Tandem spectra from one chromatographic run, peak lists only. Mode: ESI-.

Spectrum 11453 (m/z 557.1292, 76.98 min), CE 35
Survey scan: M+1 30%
Peak	mz	I
1	227.189	2
2	255.286	3
3	283.185	3
4	299.907	2
5	312.289	2
6	339.297	2
7	367.347	1
8	389.744	4
9	423.122	1
10	472.829	1
11	511.402	3
12	513.136	100
13	538.356	3
14	539.257	2

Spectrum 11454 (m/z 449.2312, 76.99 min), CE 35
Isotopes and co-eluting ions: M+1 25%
Peak	mz	I
1	145.146	1
2	151.014	1
3	153.009	100
4	171.057	3
5	209.110	1
6	245.013	2
7	264.886	2
8	267.234	3
9	268.982	2
10	275.308	1
11	280.058	1
12	281.325	2
13	299.066	3
14	307.029	2
15	311.382	1
16	345.190	2
17	348.131	3
18	353.094	1
19	365.077	2
20	365.710	2
21	369.726	1
22	374.967	2
23	381.111	1
24	387.246	7
25	387.903	1
26	403.035	9
27	405.443	6
28	406.152	2
29	413.476	6
30	415.174	1
31	417.140	3
32	421.498	3
33	430.517	1
34	431.393	5
35	432.313	3
36	434.098	1

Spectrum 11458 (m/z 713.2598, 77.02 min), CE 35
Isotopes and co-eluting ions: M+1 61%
Peak	mz	I
1	247.162	1
2	296.354	2
3	297.270	3
4	316.312	2
5	343.361	2
6	369.272	23
7	383.098	9
8	397.485	2
9	445.401	3
10	467.291	3
11	476.512	8
12	490.530	6
13	505.284	77
14	506.302	14
15	519.361	22
16	520.244	6
17	521.338	4
18	522.316	2
19	523.440	15
20	524.637	3
21	536.325	2
22	537.374	100
23	547.458	2
24	551.389	7
25	607.675	3
26	623.438	3
27	626.705	2
28	655.511	5
29	666.076	1
30	666.842	7
31	667.728	4
32	668.435	4
33	677.161	3
34	689.339	3
35	695.365	16
36	698.379	14

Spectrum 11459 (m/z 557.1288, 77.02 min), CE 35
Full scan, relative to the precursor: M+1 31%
Peak	mz	I
1	159.093	1
2	243.169	1
3	287.166	1
4	306.238	3
5	311.314	1
6	349.270	2
7	395.230	1
8	436.280	1
9	471.056	3
10	475.572	2
11	483.322	1
12	511.235	8
13	513.236	100
14	539.376	4
15	540.319	1

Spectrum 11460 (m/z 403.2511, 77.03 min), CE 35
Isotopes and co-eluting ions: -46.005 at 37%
Peak	mz	I
1	149.142	2
2	159.117	1
3	183.159	5
4	204.986	2
5	213.187	1
6	223.248	3
7	230.823	4
8	240.991	4
9	255.217	4
10	265.195	6
11	301.287	4
12	307.327	4
13	315.335	6
14	316.346	3
15	317.331	5
16	319.206	5
17	321.139	7
18	327.337	2
19	339.333	100
20	341.253	6
21	356.690	20
22	357.292	100
23	358.276	2
24	359.242	27
25	367.144	9
26	369.873	2
27	376.271	3
28	377.024	2
29	382.781	10
30	384.424	14
31	385.358	53
32	387.322	18
33	388.175	2
34	397.209	2

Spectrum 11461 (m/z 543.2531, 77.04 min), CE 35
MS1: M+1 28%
Peak	mz	I
1	188.785	15
2	275.163	6
3	305.355	4
4	309.311	10
5	315.192	7
6	323.189	12
7	354.205	6
8	389.209	13
9	411.176	9
10	451.530	9
11	459.235	6
12	479.057	6
13	481.947	12
14	483.522	9
15	497.133	100
16	498.499	4
17	499.295	5
18	505.289	91
19	507.379	56
20	524.231	10
21	525.388	30
22	526.102	4
23	527.263	4

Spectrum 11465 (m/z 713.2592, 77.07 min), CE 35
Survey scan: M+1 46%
Peak	mz	I
1	207.108	2
2	263.170	4
3	281.295	3
4	282.151	2
5	283.195	2
6	288.102	2
7	310.776	2
8	319.013	1
9	369.301	13
10	383.339	5
11	409.502	2
12	415.395	5
13	473.406	2
14	477.528	4
15	501.793	2
16	505.327	100
17	506.198	2
18	519.356	20
19	520.357	2
20	523.538	8
21	533.383	1
22	537.353	66
23	540.979	5
24	542.596	2
25	585.524	3
26	617.447	2
27	648.609	2
28	654.712	3
29	655.528	2
30	666.188	9
31	667.420	2
32	668.981	4
33	677.312	6
34	694.450	2
35	698.206	3
36	699.736	2

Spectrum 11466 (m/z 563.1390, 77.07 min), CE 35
Peak	mz	I
1	269.112	100
2	277.288	2
3	311.213	4
4	325.276	1
5	371.180	1
6	385.300	1
7	409.214	2
8	413.149	2
9	431.249	24
10	443.129	2
11	502.223	4
12	503.336	82
13	544.296	1
14	545.236	2

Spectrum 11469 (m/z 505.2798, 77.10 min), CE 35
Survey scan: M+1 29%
Peak	mz	I
1	145.050	6
2	285.289	2
3	413.369	54
4	431.354	100

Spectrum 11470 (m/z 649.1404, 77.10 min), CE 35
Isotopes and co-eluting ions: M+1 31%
Peak	mz	I
1	197.908	1
2	308.027	1
3	311.131	2
4	324.951	1
5	331.367	2
6	350.171	2
7	351.388	3
8	355.297	1
9	375.802	2
10	410.383	4
11	437.183	2
12	473.679	2
13	485.654	1
14	493.811	1
15	500.182	1
16	507.191	1
17	531.391	1
18	535.669	6
19	560.405	2
20	561.218	9
21	577.532	1
22	588.975	2
23	602.406	2
24	605.317	100
25	610.542	4
26	613.419	1
27	617.092	1
28	620.560	4
29	622.256	1
30	630.491	1
31	631.531	2

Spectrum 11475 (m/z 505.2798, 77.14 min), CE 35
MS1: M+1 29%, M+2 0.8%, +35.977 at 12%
Peak	mz	I
1	145.021	6
2	285.305	1
3	413.330	49
4	431.411	100

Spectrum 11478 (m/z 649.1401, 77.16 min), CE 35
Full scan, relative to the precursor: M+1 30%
Peak	mz	I
1	255.264	1
2	289.242	3
3	401.379	4
4	412.293	2
5	420.062	3
6	445.657	2
7	469.199	2
8	477.371	4
9	481.847	1
10	485.447	1
11	495.573	4
12	497.239	2
13	513.269	4
14	533.347	1
15	542.751	3
16	545.339	4
17	574.532	3
18	581.139	3
19	588.403	1
20	590.491	2
21	599.435	4
22	603.179	4
23	605.264	100
24	605.932	2
25	616.278	3
26	622.609	1
27	625.953	3
28	627.203	3
29	631.043	9
30	641.013	4

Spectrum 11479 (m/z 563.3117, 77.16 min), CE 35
Peak	mz	I
1	170.925	2
2	269.115	100
3	269.978	5
4	311.184	3
5	365.325	2
6	413.286	2
7	431.253	19
8	443.128	3
9	503.370	60
10	505.312	1
11	516.879	1
12	517.529	1
13	545.399	1

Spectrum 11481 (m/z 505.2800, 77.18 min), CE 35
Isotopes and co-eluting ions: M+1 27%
Peak	mz	I
1	145.010	6
2	285.249	1
3	413.354	47
4	431.308	100

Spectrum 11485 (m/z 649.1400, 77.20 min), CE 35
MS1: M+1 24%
Peak	mz	I
1	231.034	2
2	289.125	4
3	333.279	2
4	337.060	1
5	395.209	2
6	400.894	2
7	431.034	3
8	447.436	3
9	448.237	2
10	486.568	3
11	519.163	3
12	529.010	2
13	548.640	2
14	561.093	3
15	568.652	1
16	571.227	2
17	580.885	1
18	581.919	2
19	586.641	1
20	587.433	8
21	588.628	2
22	589.389	1
23	597.679	13
24	602.395	3
25	603.852	1
26	605.366	100
27	606.944	3
28	613.246	3
29	630.836	4
30	631.556	9

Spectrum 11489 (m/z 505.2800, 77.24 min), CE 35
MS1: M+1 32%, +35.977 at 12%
Peak	mz	I
1	145.039	6
2	146.056	2
3	285.314	3
4	413.375	44
5	414.329	24
6	431.364	100
7	432.471	51

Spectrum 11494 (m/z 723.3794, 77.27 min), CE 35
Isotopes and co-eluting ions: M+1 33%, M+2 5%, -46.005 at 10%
Peak	mz	I
1	397.253	10
2	415.270	2
3	451.117	1
4	515.869	1
5	677.279	100
6	678.265	34
7	701.153	1
8	705.451	3

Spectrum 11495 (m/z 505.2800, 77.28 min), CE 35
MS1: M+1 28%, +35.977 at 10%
Peak	mz	I
1	145.096	6
2	146.022	1
3	163.127	1
4	285.312	2
5	413.305	47
6	414.409	18
7	431.337	100
8	432.400	40

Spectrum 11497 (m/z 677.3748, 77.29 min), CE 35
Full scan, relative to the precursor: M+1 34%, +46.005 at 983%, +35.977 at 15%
Peak	mz	I
1	235.039	8
2	253.148	3
3	279.259	4
4	287.054	5
5	298.999	1
6	305.220	6
7	397.279	100
8	415.319	31
9	449.243	3
10	497.387	1
11	573.450	3
12	574.445	2
13	601.597	3
14	627.376	1
15	631.329	4
16	633.117	4
17	641.842	1
18	645.151	3
19	659.476	8
20	668.387	1

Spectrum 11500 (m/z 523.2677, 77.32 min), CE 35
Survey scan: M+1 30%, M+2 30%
Peak	mz	I
1	171.178	7
2	251.314	10
3	277.203	8
4	295.330	34
5	305.289	7
6	318.851	18
7	324.904	2
8	336.969	5
9	385.261	6
10	419.093	6
11	422.335	6
12	425.006	20
13	433.318	6
14	435.784	4
15	438.273	11
16	447.280	16
17	449.325	4
18	463.482	16
19	464.103	8
20	465.307	5
21	477.181	13
22	479.362	46
23	480.100	2
24	487.175	15
25	505.411	100

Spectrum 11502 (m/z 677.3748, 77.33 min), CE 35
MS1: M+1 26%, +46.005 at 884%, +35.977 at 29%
Peak	mz	I
1	235.076	6
2	253.142	1
3	279.349	5
4	287.034	1
5	305.213	6
6	329.248	2
7	397.162	100
8	415.278	35
9	443.259	1
10	549.247	1
11	613.261	2
12	631.351	1
13	633.269	4

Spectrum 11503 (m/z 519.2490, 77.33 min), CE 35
Peak	mz	I
1	152.973	7
2	241.164	1
3	431.295	100
4	432.217	2
5	475.344	2
6	476.078	2
7	501.393	1

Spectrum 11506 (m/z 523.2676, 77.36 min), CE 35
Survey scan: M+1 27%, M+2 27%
Peak	mz	I
1	171.114	55
2	177.194	19
3	182.825	15
4	213.088	44
5	251.191	86
6	252.912	22
7	263.025	27
8	295.217	78
9	321.303	37
10	349.131	27
11	407.286	11
12	417.443	23
13	425.086	45
14	427.186	29
15	431.177	33
16	435.508	68
17	450.944	26
18	467.451	31
19	477.180	78
20	477.840	26
21	478.815	36
22	479.451	23
23	485.148	28
24	487.079	20
25	491.651	59
26	495.511	42
27	496.537	24
28	505.249	100
29	507.868	29
30	515.263	70
31	517.290	42

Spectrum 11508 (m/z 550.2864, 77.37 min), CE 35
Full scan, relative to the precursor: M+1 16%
Peak	mz	I
1	219.977	52
2	225.087	22
3	247.267	17
4	306.120	45
5	352.154	39
6	364.142	16
7	405.219	49
8	445.955	25
9	453.148	27
10	454.003	72
11	504.295	89
12	509.279	100
13	512.201	11
14	532.391	59

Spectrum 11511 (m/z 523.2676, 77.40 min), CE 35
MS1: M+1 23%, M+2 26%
Peak	mz	I
1	180.875	4
2	251.262	9
3	295.266	48
4	302.060	7
5	309.259	4
6	315.255	8
7	325.343	9
8	349.097	5
9	369.302	24
10	379.388	6
11	389.131	9
12	399.078	18
13	420.456	12
14	443.058	20
15	449.434	17
16	464.343	9
17	477.379	17
18	479.195	9
19	486.553	9
20	491.360	9
21	501.262	8
22	505.279	100

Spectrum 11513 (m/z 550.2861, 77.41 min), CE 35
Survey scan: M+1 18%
Peak	mz	I
1	201.807	13
2	219.882	100
3	281.175	11
4	284.021	27
5	292.965	11
6	349.186	24
7	353.313	10
8	401.016	21
9	414.443	3
10	416.381	19
11	434.450	6
12	438.443	9
13	441.711	6
14	446.151	14
15	454.282	51
16	488.291	11
17	490.573	4
18	495.474	3
19	505.264	16
20	506.168	23
21	508.048	11
22	512.247	8
23	514.003	19
24	518.207	26
25	532.195	29

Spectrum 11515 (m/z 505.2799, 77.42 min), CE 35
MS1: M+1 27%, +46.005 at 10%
Peak	mz	I
1	144.949	7
2	146.005	1
3	162.998	1
4	413.319	43
5	414.412	28
6	431.315	100
7	432.423	49

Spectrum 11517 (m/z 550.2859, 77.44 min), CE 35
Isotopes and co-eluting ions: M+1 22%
Peak	mz	I
1	219.883	100
2	363.974	40
3	371.190	23
4	418.410	17
5	449.497	21
6	454.335	70
7	458.549	7
8	462.350	22
9	476.309	14
10	478.246	43
11	486.082	11
12	488.317	40
13	491.729	21
14	505.960	34
15	512.211	9
16	514.408	81
17	515.474	20
18	533.771	37

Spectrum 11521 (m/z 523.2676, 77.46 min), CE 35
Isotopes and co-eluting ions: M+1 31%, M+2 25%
Peak	mz	I
1	267.183	2
2	268.888	13
3	307.986	4
4	376.175	12
5	379.893	4
6	410.066	20
7	433.767	20
8	443.207	26
9	462.459	26
10	467.189	19
11	478.237	85
12	480.248	6
13	481.305	5
14	482.685	5
15	485.222	7
16	487.886	11
17	489.240	7
18	505.557	14
19	506.550	100

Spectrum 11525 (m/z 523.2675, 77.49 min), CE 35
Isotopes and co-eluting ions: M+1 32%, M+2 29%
Peak	mz	I
1	182.953	25
2	297.959	24
3	327.742	12
4	371.094	15
5	438.202	12
6	465.153	42
7	467.722	33
8	479.267	100
9	481.203	39
10	493.196	26
11	506.419	54
12	507.335	61

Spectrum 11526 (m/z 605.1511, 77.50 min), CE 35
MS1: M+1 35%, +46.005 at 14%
Peak	mz	I
1	269.066	100
2	270.238	3
3	311.019	5
4	365.185	1
5	413.356	1
6	431.224	1
7	443.352	4
8	445.480	1
9	446.323	2
10	455.156	3
11	473.248	28
12	515.957	1
13	520.577	1
14	527.257	2
15	532.474	3
16	545.263	36
17	559.230	3
18	561.305	1
19	563.271	67
20	564.396	2
21	586.432	5
22	587.593	7

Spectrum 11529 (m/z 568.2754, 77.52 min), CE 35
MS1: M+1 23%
Peak	mz	I
1	165.110	7
2	238.149	5
3	255.260	7
4	311.293	8
5	312.699	5
6	328.348	6
7	331.230	4
8	383.250	5
9	398.208	2
10	399.898	4
11	412.101	3
12	449.231	3
13	470.098	4
14	480.073	8
15	488.920	5
16	491.939	6
17	499.942	32
18	502.426	13
19	505.443	100
20	511.612	3
21	522.254	14
22	522.938	4
23	524.595	19
24	532.374	7
25	536.543	11
26	548.366	9
27	549.536	4
28	550.479	30
29	551.245	13
30	552.051	10
31	559.328	4
32	561.450	4

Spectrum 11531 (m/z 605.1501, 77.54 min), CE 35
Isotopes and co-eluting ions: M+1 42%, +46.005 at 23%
Peak	mz	I
1	182.901	2
2	269.084	100
3	277.187	2
4	293.352	1
5	310.988	5
6	419.470	1
7	443.296	9
8	444.050	1
9	455.201	3
10	473.325	24
11	520.614	2
12	532.649	2
13	543.263	2
14	545.357	43
15	549.338	1
16	558.211	3
17	559.364	6
18	561.028	2
19	563.246	64
20	564.758	3
21	587.324	5

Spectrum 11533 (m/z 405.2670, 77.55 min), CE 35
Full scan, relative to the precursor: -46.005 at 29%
Peak	mz	I
1	197.111	2
2	203.070	1
3	205.050	2
4	320.007	1
5	341.368	35
6	343.427	2
7	355.170	2
8	359.275	100
9	361.303	3
10	361.981	1
11	364.917	1
12	367.261	2
13	380.831	4
14	387.258	18

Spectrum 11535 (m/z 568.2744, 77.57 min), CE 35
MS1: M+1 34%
Peak	mz	I
1	222.936	10
2	258.060	6
3	285.922	2
4	293.836	4
5	311.372	4
6	318.227	2
7	319.037	3
8	368.351	3
9	397.046	4
10	405.998	9
11	453.854	1
12	480.719	5
13	484.482	3
14	487.456	6
15	505.509	100
16	507.401	3
17	508.992	4
18	520.751	5
19	521.488	13
20	522.141	23
21	523.018	8
22	524.433	4
23	525.386	3
24	531.877	5
25	541.484	3
26	549.039	2
27	550.464	9

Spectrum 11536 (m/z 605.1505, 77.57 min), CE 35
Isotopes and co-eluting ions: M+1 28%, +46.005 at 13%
Peak	mz	I
1	213.041	1
2	268.082	4
3	269.145	100
4	311.204	3
5	360.762	1
6	431.228	1
7	434.014	1
8	443.198	2
9	473.257	28
10	502.239	2
11	508.447	2
12	523.247	2
13	527.415	1
14	531.215	2
15	545.252	51
16	548.160	1
17	558.438	2
18	559.254	2
19	561.463	1
20	563.332	66
21	577.364	1
22	586.171	2
23	587.321	1
24	589.460	1

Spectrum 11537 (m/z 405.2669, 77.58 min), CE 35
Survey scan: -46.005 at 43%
Peak	mz	I
1	297.197	1
2	309.270	2
3	341.402	30
4	343.287	2
5	358.703	1
6	359.319	100
7	361.174	2
8	370.253	2
9	377.332	2
10	387.386	17

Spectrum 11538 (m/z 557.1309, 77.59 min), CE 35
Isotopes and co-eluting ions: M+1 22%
Peak	mz	I
1	265.316	2
2	269.188	2
3	281.963	2
4	301.170	2
5	345.309	2
6	349.154	3
7	356.442	1
8	365.069	2
9	423.688	2
10	450.487	1
11	457.187	2
12	466.409	2
13	471.398	2
14	501.427	3
15	510.300	2
16	511.410	4
17	512.584	12
18	513.279	100
19	521.015	5
20	523.262	1
21	533.789	3
22	538.374	2
23	539.157	4

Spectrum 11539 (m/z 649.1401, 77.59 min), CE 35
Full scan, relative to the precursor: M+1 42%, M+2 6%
Peak	mz	I
1	242.986	6
2	285.305	15
3	305.330	5
4	308.222	11
5	309.071	7
6	309.969	10
7	321.984	7
8	329.270	5
9	341.102	7
10	349.023	4
11	363.316	6
12	367.141	3
13	436.772	6
14	448.309	9
15	485.920	4
16	492.208	2
17	504.255	25
18	509.147	8
19	518.292	5
20	519.175	5
21	567.862	7
22	574.141	16
23	576.103	5
24	585.378	4
25	587.334	4
26	590.087	5
27	603.810	71
28	606.348	100
29	613.791	8
30	617.356	12
31	621.317	7
32	626.873	35
33	631.344	19
34	632.222	10

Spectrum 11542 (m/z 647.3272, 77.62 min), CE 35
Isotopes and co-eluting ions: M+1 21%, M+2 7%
Peak	mz	I
1	289.012	1
2	315.314	2
3	325.370	1
4	341.229	5
5	350.932	5
6	353.341	2
7	373.274	2
8	393.420	5
9	431.353	8
10	439.015	2
11	500.517	1
12	519.458	1
13	525.685	5
14	535.117	1
15	543.441	3
16	551.191	7
17	557.159	2
18	559.206	8
19	560.131	4
20	561.497	2
21	563.048	12
22	567.205	2
23	571.344	3
24	578.155	2
25	582.082	8
26	587.634	11
27	593.547	2
28	594.963	4
29	601.334	100
30	603.640	4
31	605.630	3
32	611.320	7
33	615.330	9
34	628.895	20
35	629.599	11
36	631.846	4

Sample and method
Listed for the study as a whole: Petroselinum crispum, blank sample
Instrument: LTQ-FT (Thermo Fisher Scientific)
Sample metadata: cultivar: Paramount; organism: Petroselinum crispum; tissue: shoot
Data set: LC-MS analysis of parsley
